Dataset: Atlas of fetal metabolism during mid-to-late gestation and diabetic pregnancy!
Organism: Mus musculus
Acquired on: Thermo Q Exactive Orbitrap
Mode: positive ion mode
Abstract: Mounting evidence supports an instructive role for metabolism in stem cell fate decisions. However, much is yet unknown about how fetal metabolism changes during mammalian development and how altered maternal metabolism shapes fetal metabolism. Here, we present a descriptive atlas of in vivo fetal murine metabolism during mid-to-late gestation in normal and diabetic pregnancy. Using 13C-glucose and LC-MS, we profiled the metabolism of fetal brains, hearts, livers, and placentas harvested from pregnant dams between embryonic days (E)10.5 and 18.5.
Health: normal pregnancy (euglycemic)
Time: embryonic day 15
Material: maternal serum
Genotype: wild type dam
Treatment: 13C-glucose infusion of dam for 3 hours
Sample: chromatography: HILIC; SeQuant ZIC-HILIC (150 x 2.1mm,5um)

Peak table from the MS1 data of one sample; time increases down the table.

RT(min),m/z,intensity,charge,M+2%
10.71,209.9814,3.2e4,-,-
10.71,256.0425,2.8e4,-,-
10.71,215.0490,2.3e4,-,-
10.71,526.1075,1.9e4,-,-
10.71,214.9336,1.9e4,-,-
10.71,430.0270,1.9e4,-,-
10.71,146.0808,1.7e4,-,-
10.71,148.0600,1.3e4,-,-
10.71,215.0263,1.2e4,-,-
10.71,204.1224,1.1e4,-,-
10.81,253.0458,5.1e4,-,-
10.81,509.1710,2.8e4,-,-
10.81,545.1357,2.7e4,-,-
10.81,351.0123,2.0e4,-,-
10.81,673.2271,2.0e4,-,-
10.81,133.1150,1.7e4,-,-
10.81,133.1021,1.6e4,-,-
10.81,357.2484,1.5e4,-,-
10.81,269.0198,1.3e4,-,-
10.81,280.1613,1.2e4,-,-
10.87,425.1862,1.4e5,1,6
10.87,155.0787,8.8e4,1,10
10.87,344.1838,4.8e4,1,-
10.87,177.0865,3.7e4,-,-
10.87,363.1529,3.4e4,-,-
10.87,136.1069,2.6e4,-,-
10.87,347.1046,1.9e4,-,-
10.87,171.0529,1.2e4,-,-
10.92,115.0866,2.7e5,1,-
10.92,134.0941,2.5e4,-,-
10.92,133.0918,2.1e4,-,-
10.92,449.1439,1.1e4,-,-
10.92,70.0657,1.1e4,-,-
10.92,200.2003,7.5e3,-,-
10.92,451.0024,6.0e3,-,-
10.97,293.2253,5.4e4,-,-
10.97,163.1073,3.7e4,-,-
10.97,133.1375,2.4e4,-,-
11.03,212.1747,1.5e4,-,-
11.03,432.0586,7.9e3,-,-
11.08,334.9739,8.5e3,-,-
11.13,189.1341,1.1e5,-,-
11.13,161.1489,2.5e4,-,-
11.19,161.0731,3.7e4,-,-
11.19,315.1454,3.3e4,-,-
11.19,529.0871,2.5e4,1,-
11.19,339.0364,1.8e4,-,-
11.19,375.1357,1.7e4,-,-
11.19,631.1261,9.7e3,-,-
11.19,238.1793,6.3e3,-,-
11.19,122.0599,6.1e3,-,-
11.19,91.0538,6.1e3,-,-
11.24,453.2173,1.9e5,1,-
11.24,372.2147,5.5e4,-,-
11.24,183.1099,5.2e4,-,-
11.24,585.1863,3.6e4,-,-
11.24,314.9259,3.1e4,-,-
11.24,144.1015,2.6e4,-,-
11.24,162.1251,2.5e4,-,-
11.24,609.1444,1.8e4,-,-
11.24,205.1178,1.7e4,-,-
11.24,551.1842,1.3e4,-,-
11.24,294.1582,1.3e4,-,-
11.24,477.1749,1.1e4,-,-
11.24,281.0864,9.9e3,-,-
11.24,290.2678,9.9e3,-,-
11.24,193.1330,9.1e3,-,-
11.24,212.0806,8.5e3,-,-
11.24,116.1070,8.2e3,-,-
11.24,191.1273,7.4e3,-,-
11.24,202.1432,6.8e3,-,-
11.24,181.0896,6.6e3,-,-
11.24,415.2095,5.6e3,-,-
11.30,292.9673,1.1e5,1,-
11.30,629.1503,9.1e4,1,-
11.30,607.1693,7.5e4,1,-
11.30,504.1839,7.2e4,1,-
11.30,315.0179,7.1e4,-,-
11.30,315.2269,6.9e4,-,-
11.30,315.0591,4.6e4,-,-
11.30,161.1055,4.0e4,-,-
11.30,315.0631,3.9e4,-,-
11.30,526.1661,3.8e4,1,-
11.30,161.1831,3.5e4,-,-
11.30,161.0751,2.8e4,-,-
11.30,333.0496,2.8e4,-,-
11.30,315.0935,2.7e4,-,-
11.30,315.1031,2.2e4,-,-
11.30,475.1993,1.9e4,-,-
11.30,645.1234,1.9e4,-,-
11.30,722.0679,1.9e4,-,-
11.30,78.7689,1.6e4,-,-
11.30,623.1333,1.6e4,-,-
11.30,626.1708,1.3e4,-,-
11.30,205.0917,1.2e4,-,-
11.30,281.0771,9.1e3,-,-
11.30,293.1726,8.9e3,-,-
11.30,194.1382,8.0e3,-,-
11.30,184.1328,7.9e3,-,-
11.30,142.1223,7.5e3,-,-
